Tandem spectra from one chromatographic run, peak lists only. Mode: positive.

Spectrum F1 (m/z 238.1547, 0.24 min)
strong (>30%): 84.0778 88.1086 98.9722 154.0893 196.0973 196.1355 221.1441
medium (5-30%): 85.0366 99.9742 127.0832 136.9218 137.0279 154.0501 160.0304 179.0679 196.1134 196.9091 221.1757

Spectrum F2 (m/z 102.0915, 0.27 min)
strong (>30%): 60.0444 102.0877
medium (5-30%): 60.0805

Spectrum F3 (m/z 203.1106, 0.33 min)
strong (>30%): 82.9974 101.0111 102.0928 161.0897 186.1128 203.1101
medium (5-30%): 56.0550 60.0433 101.9733 102.0849 111.0059 123.0770 142.0797 143.0169 143.0561 143.0795 161.0979 185.0448

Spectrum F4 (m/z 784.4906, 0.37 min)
strong (>30%): 784.4922
medium (5-30%): 292.8754 316.9163 490.8262 588.3018 588.8125 686.7685 767.4752
weak (<5%): 112.8986 260.7717 268.8280 424.7663 506.7842 506.8086 588.7852 604.7494 604.7898 767.4353

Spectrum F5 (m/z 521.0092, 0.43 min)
strong (>30%): 504.3068 521.0090
medium (5-30%): 89.0613 132.0558 133.0838 176.8819 203.0904 294.9313 301.0728 354.2227 449.9587 449.9788
weak (<5%): 160.9050 177.1129 422.9163 460.9306 504.3276 504.3455

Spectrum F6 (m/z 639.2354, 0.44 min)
strong (>30%): 541.2631 579.2114
medium (5-30%): 425.1211 426.1355 639.2410
weak (<5%): 425.1388 497.2467

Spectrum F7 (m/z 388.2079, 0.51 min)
strong (>30%): 105.0709 106.0739
medium (5-30%): 121.0647 122.0699
weak (<5%): 69.0361 77.0407 79.0560 93.0698 94.0755 103.0548 120.0554 129.0544 145.0491 147.0656 264.0947 267.1176 268.1237 371.2218

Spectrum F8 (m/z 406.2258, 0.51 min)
strong (>30%): 389.1863
medium (5-30%): 105.0706 106.0731 121.0664 122.0687 269.1278
weak (<5%): 93.0707 107.0774 129.0545 147.0643 267.1205 268.1270 388.1823

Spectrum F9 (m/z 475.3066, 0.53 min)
strong (>30%): 376.2585
medium (5-30%): 88.1139 100.1128
weak (<5%): 293.1864

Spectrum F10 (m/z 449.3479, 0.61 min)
strong (>30%): 449.3488
medium (5-30%): 74.0974 376.2592

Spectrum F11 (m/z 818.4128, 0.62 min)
strong (>30%): 415.2096 432.2373
medium (5-30%): 119.0848 281.1426 387.1807 404.2065 818.4147
weak (<5%): 135.0808 397.1967

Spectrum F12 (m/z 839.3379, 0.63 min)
strong (>30%): 453.1658 464.3634
medium (5-30%): 425.1342 463.3631 839.3367

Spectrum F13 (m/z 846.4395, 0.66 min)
strong (>30%): 415.2104 432.2358 846.4426
medium (5-30%): 119.0849 281.1393
weak (<5%): 135.0819

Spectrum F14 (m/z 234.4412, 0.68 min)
strong (>30%): 217.1075
medium (5-30%): 83.0488 86.0973 111.0380 128.0577 129.0776 155.0713 173.0815 174.0087 199.1020 217.1662
weak (<5%): 69.0707 113.9639

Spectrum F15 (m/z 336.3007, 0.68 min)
strong (>30%): 235.1804
medium (5-30%): 86.0975 102.1279
weak (<5%): 336.3014

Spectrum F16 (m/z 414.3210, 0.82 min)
strong (>30%): 414.3238
medium (5-30%): 88.1133 100.1127 313.1153 369.1765 397.1980
weak (<5%): 85.0243 85.0316 119.0844 135.0823 145.0497 145.0820 193.1998

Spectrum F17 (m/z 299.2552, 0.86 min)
strong (>30%): 130.9371 187.0003 243.0619
medium (5-30%): 57.0767 96.9492 96.9582 97.1042 153.0135 180.9761 239.1338 239.2204 257.9430 267.0969 281.2461
weak (<5%): 133.0986

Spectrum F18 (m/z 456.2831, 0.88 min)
strong (>30%): 88.1124 456.2828
medium (5-30%): 186.2248 396.1831 414.9503 415.0998

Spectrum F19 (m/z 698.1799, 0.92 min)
strong (>30%): 638.1565 698.1777
medium (5-30%): 521.1381 594.1683
weak (<5%): 550.1751 579.1481 656.1612 656.1831

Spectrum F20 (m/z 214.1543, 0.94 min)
strong (>30%): 113.9533 172.9833 197.1283 214.1520
medium (5-30%): 69.9603 85.0416 113.0346 127.0861 154.9891

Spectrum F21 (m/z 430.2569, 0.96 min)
strong (>30%): 88.1121 430.2583
medium (5-30%): 268.2919 369.9804 370.2195
weak (<5%): 100.1106

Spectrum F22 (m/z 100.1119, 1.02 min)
strong (>30%): 55.0571 83.0869 100.1139
weak (<5%): 53.0409 58.0659 58.0734

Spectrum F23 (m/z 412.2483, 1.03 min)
strong (>30%): 100.1119 412.2501
medium (5-30%): 218.0655 395.2480
weak (<5%): 59.0497 83.0872 88.1152

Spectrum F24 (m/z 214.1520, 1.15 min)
strong (>30%): 127.0900 197.1277
medium (5-30%): 85.0450 85.0528 112.9642 113.0332 113.9504 153.9894 196.1379 214.1506

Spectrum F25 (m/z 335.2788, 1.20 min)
strong (>30%): 335.2789
medium (5-30%): 57.0726 84.0793 89.0571 133.0848 149.0176 195.1189 318.2105
weak (<5%): 149.0379 155.0137 252.1781 256.9619

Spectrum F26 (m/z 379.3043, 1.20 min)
strong (>30%): 214.9528
medium (5-30%): 100.1144 133.0854 172.9332 196.9468 214.9734 233.9126 256.9697 257.0008 258.9404 258.9637 318.9990
weak (<5%): 88.1139 89.0614 98.9931 101.1107 196.9411 275.0123

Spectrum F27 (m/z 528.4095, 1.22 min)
strong (>30%): 387.2500 511.3873 528.4039
medium (5-30%): 89.0638 133.0865 371.2203
weak (<5%): 229.2219 273.2457 446.3210

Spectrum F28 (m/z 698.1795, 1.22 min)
strong (>30%): 638.1592 698.1743
medium (5-30%): 498.1500 521.1409 594.1663 656.1738
weak (<5%): 521.1199 550.1788 579.1328

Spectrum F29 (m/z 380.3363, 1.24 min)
strong (>30%): 102.1279 363.2968 380.3346
medium (5-30%): 98.9741 133.0929 195.1218 214.9473 214.9606 237.1411 251.0407 257.9711 259.9387
weak (<5%): 89.0631

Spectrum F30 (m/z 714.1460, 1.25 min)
strong (>30%): 654.1213 714.1409
medium (5-30%): 610.1293 672.1227
weak (<5%): 595.0937 610.1600 652.0561 654.1860 672.1481

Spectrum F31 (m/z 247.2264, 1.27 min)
strong (>30%): 230.1459 247.2224
medium (5-30%): 57.0700 68.0749 71.0953 85.1042 89.0612 98.9777 99.1196 107.0725 188.0952 230.1032 230.1611

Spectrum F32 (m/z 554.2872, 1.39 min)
strong (>30%): 413.2672 554.2871
medium (5-30%): 365.2573 449.2673
weak (<5%): 143.0867 159.1172 164.0070 379.1734 390.0116 453.1407 455.1889 494.1713 511.2249 537.4001

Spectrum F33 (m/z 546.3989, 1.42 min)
strong (>30%): 546.3990
medium (5-30%): 184.0736 291.2336 403.2317 426.1576 529.3715
weak (<5%): 89.0605 121.0652 133.0874 165.0935 177.1081 209.1172 247.2048 335.2567 409.2024 425.1565 485.3441 544.6655

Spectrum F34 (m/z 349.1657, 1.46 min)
strong (>30%): 332.0055 349.1670
medium (5-30%): 98.9846 137.0426 267.1625 272.9785 296.9261 331.9551
weak (<5%): 254.9041

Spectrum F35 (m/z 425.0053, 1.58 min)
strong (>30%): 85.0280 214.9865 215.0262 216.9699 260.9955 321.0169
medium (5-30%): 175.9178 255.1604 283.1864 344.9382

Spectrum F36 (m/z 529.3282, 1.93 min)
strong (>30%): 529.3293
medium (5-30%): 104.1062 309.2064 445.1964 492.3475 499.7872
weak (<5%): 86.0997 162.9478 181.0264 192.9623 240.1022 316.9684 327.2873 433.2022 473.1237 492.2737 499.8051 520.8551

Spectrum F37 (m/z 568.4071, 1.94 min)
strong (>30%): 510.3545
medium (5-30%): 184.0721 492.3453 568.4087
weak (<5%): 104.1066

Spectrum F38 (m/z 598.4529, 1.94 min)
strong (>30%): 255.2314 598.4504
medium (5-30%): 435.2480 510.3531 511.3643 538.3459 581.4310
weak (<5%): 104.1057 133.0882 184.0736 387.3053 473.2819 478.3433 493.3442 516.3737 548.8412 581.4755

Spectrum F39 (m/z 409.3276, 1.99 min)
strong (>30%): 409.3330
medium (5-30%): 149.0229 150.0267 151.0768 163.0747 165.0910 177.0889 191.1089 193.1175 205.1211 251.1650 265.1825 279.0312 279.1936 293.2115 373.3086 391.3191 392.2869

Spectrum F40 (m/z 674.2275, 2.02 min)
strong (>30%): 614.1793 616.1724
medium (5-30%): 557.1605 674.2288
weak (<5%): 555.1696 614.3219

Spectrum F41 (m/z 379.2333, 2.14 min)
strong (>30%): 214.9539 232.0753 250.0852
medium (5-30%): 100.1129 154.9342 196.9401 198.9573 204.0772 256.9650 257.0022 258.9472 258.9662 318.9972 319.1981 362.2121
weak (<5%): 172.9419 177.0659 214.9827

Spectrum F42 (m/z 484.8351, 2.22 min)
strong (>30%): 476.3189
medium (5-30%): 124.9975 169.0253 177.1167 229.2156 345.1266 389.1686 406.2424
weak (<5%): 185.1888 243.1483 301.1304

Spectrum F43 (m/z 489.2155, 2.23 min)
strong (>30%): 377.0899 433.1476 489.2121
medium (5-30%): 117.0079 147.0201 321.0242 321.0411 429.1380 429.2690
weak (<5%): 129.0049 175.0135 295.1924 359.2590 377.1169

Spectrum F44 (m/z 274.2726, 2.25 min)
strong (>30%): 173.1315 239.1652 257.1263 274.2766
medium (5-30%): 215.1428
weak (<5%): 173.1708

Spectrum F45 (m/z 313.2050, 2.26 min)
strong (>30%): 91.0556 149.0234 205.0859 295.1924
medium (5-30%): 91.0659 142.0840 313.2021
weak (<5%): 65.0404 228.1696 295.2261

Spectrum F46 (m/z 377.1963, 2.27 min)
strong (>30%): 256.9644 377.1935
medium (5-30%): 295.1959
weak (<5%): 98.9755 214.9501 317.1840

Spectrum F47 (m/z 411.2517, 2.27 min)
strong (>30%): 310.1688
medium (5-30%): 327.0767 351.1979 351.2122 369.1250 411.2533
weak (<5%): 290.9577 308.1423 328.1897 350.9923

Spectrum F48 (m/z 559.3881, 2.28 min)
strong (>30%): 550.8670 559.3915
medium (5-30%): 125.0015 133.0854 169.0271 395.2085 439.2026 472.2841 477.2056 499.2278 539.2389 542.3636 549.1692 551.3681
weak (<5%): 89.0616 177.1110 395.1841 433.1858

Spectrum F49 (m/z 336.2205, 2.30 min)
strong (>30%): 295.1955
weak (<5%): 268.2526 313.2075

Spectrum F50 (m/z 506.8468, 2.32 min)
strong (>30%): 506.8484
medium (5-30%): 89.0630 124.9984 169.0262 229.2123 428.2606 498.3393
weak (<5%): 71.0833 117.0888 133.0848 151.0113 177.1045 185.1927 389.1491 390.1535 433.1817

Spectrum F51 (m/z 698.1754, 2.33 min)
strong (>30%): 638.1560 698.1772
medium (5-30%): 521.1413 594.1688
weak (<5%): 656.1595

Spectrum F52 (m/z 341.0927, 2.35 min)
strong (>30%): 341.0909
medium (5-30%): 152.0569 194.9285 218.9844 233.0348 280.9410
weak (<5%): 77.0417 91.0567 119.0987 144.1057 167.0838 229.0306 229.0412

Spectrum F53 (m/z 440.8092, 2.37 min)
strong (>30%): 440.8069
medium (5-30%): 89.0630 133.0864 362.2269 432.2932 432.3024 432.3181
weak (<5%): 89.1170 125.0002 298.9518 320.9795 380.9495

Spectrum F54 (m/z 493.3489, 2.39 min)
strong (>30%): 476.3182 484.8353 493.3484
medium (5-30%): 89.0606 364.1802 389.1562 406.2406 420.2375 433.1776
weak (<5%): 71.0860 125.0001 133.0860 169.0240 407.1803 433.1288 451.1908 477.2103 485.3506

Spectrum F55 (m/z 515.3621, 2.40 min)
strong (>30%): 506.8466 515.3600
medium (5-30%): 89.0610 125.0011 133.0841 169.0241 345.1324 375.2457 428.2563 477.2083 498.3383 506.8962 507.3598
weak (<5%): 185.1869 213.0568 385.2751 433.1803 455.1555

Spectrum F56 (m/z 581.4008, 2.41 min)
strong (>30%): 572.8878 581.3980
medium (5-30%): 133.0844 370.3539 460.2230 477.2078 494.2933 520.2540 521.1987 521.2531 521.2837 564.3752 573.3887
weak (<5%): 151.0154 185.1889 440.3422 521.2413 523.2441

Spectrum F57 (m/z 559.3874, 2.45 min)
strong (>30%): 550.8685 550.8898 559.3849
medium (5-30%): 89.0599 124.9998 133.0842 151.0176 240.2263 273.2380 301.1049 439.1865 455.1516 460.2249 479.2014 499.1449 518.1526 542.3479
weak (<5%): 455.1265

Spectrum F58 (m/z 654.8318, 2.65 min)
strong (>30%): 581.2424 582.2461 637.3044 638.3089
medium (5-30%): 525.1776 526.1831
weak (<5%): 337.0229 393.0885

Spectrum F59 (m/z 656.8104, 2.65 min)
strong (>30%): 581.2417 583.2511 637.3056 639.3117 640.3120 656.8072
medium (5-30%): 525.1859 527.1884 582.2393 584.2490 638.3140 654.3320
weak (<5%): 393.0806 526.1897 528.1899 582.2622 616.1705 648.2949

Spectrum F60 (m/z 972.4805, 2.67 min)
strong (>30%): 637.3039
medium (5-30%): 581.2418 638.3072 654.3294 972.4796
weak (<5%): 525.1816 655.3400

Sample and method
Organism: Homo sapiens
Material: plasma
Data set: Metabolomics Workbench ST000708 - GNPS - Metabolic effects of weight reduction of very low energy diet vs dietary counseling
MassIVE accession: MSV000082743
